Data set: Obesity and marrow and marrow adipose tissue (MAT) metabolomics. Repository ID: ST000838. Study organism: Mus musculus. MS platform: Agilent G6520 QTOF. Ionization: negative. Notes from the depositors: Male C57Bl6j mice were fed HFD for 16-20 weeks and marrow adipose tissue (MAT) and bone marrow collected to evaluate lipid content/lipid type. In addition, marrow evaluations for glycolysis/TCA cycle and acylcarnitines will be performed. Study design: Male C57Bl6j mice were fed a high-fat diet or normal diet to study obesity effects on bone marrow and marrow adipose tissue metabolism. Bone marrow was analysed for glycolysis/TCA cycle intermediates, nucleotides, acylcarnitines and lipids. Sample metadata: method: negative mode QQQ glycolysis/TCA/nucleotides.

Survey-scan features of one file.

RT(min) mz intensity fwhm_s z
5.45 326.024 9.5e2 32 -
5.47 198.956 7.5e2 35 -
5.50 180.992 9.3e2 36 -
5.53 486.255 7.0e2 7 -
5.55 128.035 1.1e3 49 -
5.56 275.056 6.9e2 30 -
5.58 177.043 1.3e3 95 -
5.58 193.059 1.1e3 13 -
5.60 489.279 7.3e2 33 1
5.61 624.326 9.8e2 280 -
5.61 389.020 6.8e2 8 -
5.63 331.102 1.1e3 22 -
5.63 332.920 1.0e3 83 -
5.63 241.219 1.0e3 37 -
5.63 251.037 7.3e2 9 -
5.63 318.069 7.3e2 18 -
5.65 212.933 1.2e3 111 -
5.65 253.218 7.4e2 25 -
5.66 253.221 7.3e2 10 -
5.66 346.097 7.2e2 15 -
5.70 250.044 1.2e3 17 -
5.70 389.119 9.0e2 14 -
5.70 299.208 8.6e2 5 -
5.71 275.108 9.1e2 33 -
5.73 253.020 9.1e2 7 -
5.73 195.036 8.3e2 16 -
5.75 389.125 9.9e2 13 -
5.76 503.280 8.4e2 27 -
5.81 337.904 8.0e2 22 -
5.83 515.283 8.1e2 26 -
5.85 303.234 7.4e2 5 -
5.85 111.004 6.9e2 22 -
5.86 265.152 6.7e2 9 -
5.88 331.922 7.6e2 61 -
5.88 318.068 7.1e2 5 -
5.90 325.188 1.1e3 42 -
5.91 421.233 8.0e2 11 -
5.93 311.912 1.1e3 43 -
5.95 388.137 1.1e3 43 -
5.95 335.905 1.0e3 100 -
5.95 259.926 7.8e2 16 -
5.95 111.004 7.1e2 28 -
5.95 470.260 7.1e2 8 -
5.98 272.887 1.1e3 15 -
5.98 318.069 8.4e2 11 -
5.98 421.227 7.6e2 11 -
5.98 370.873 7.4e2 14 -
6.00 304.069 9.2e2 14 -
6.00 195.038 7.5e2 18 -
6.00 503.278 7.4e2 21 -
6.00 251.033 7.0e2 10 -
6.01 265.150 9.0e2 57 -
6.03 209.069 1.2e3 17 -
6.03 332.919 9.7e2 33 -
6.03 275.107 8.0e2 7 -
6.03 128.037 7.8e2 9 -
6.05 472.253 7.2e2 9 -
6.08 280.986 9.6e2 73 -
6.08 317.095 9.0e2 27 -
6.08 141.018 7.4e2 24 -
6.08 235.926 7.1e2 23 -
6.10 388.134 1.2e3 36 -
6.10 157.125 1.1e3 111 -
6.10 253.218 6.8e2 11 -
6.11 486.254 8.3e2 76 -
6.13 415.180 6.7e2 42 -
6.14 489.278 9.7e2 26 -
6.14 259.922 7.0e2 8 -
6.18 290.910 1.1e3 89 -
6.18 198.956 9.2e2 29 -
6.18 389.021 7.5e2 15 -
6.19 275.056 6.9e2 38 -
6.21 311.175 9.0e2 8 -
6.21 461.268 7.1e2 17 -
6.23 396.869 9.7e2 123 -
6.24 262.070 7.4e2 19 -
6.26 275.108 9.9e2 19 -
6.26 259.924 8.0e2 87 -
6.26 402.999 6.9e2 35 -
6.26 195.038 6.9e2 10 -
6.26 472.250 6.8e2 39 -
6.29 281.251 1.3e3 140 -
6.29 317.097 6.9e2 6 -
6.29 153.870 6.9e2 39 -
6.31 180.992 1.2e3 64 -
6.31 318.067 8.0e2 11 -
6.31 421.227 7.4e2 7 -
6.31 502.257 7.0e2 17 -
6.33 299.207 6.7e2 5 -
6.34 269.253 6.7e2 12 -
6.36 304.069 8.5e2 10 -
6.36 444.983 7.4e2 41 -
6.36 211.065 7.2e2 74 -
6.38 501.260 7.5e2 5 -
6.38 430.975 7.4e2 16 -
6.39 270.903 9.2e2 40 -
6.39 311.914 8.4e2 9 -
6.39 389.026 6.7e2 9 -
6.41 209.070 1.1e3 16 -
6.44 195.036 8.6e2 22 -
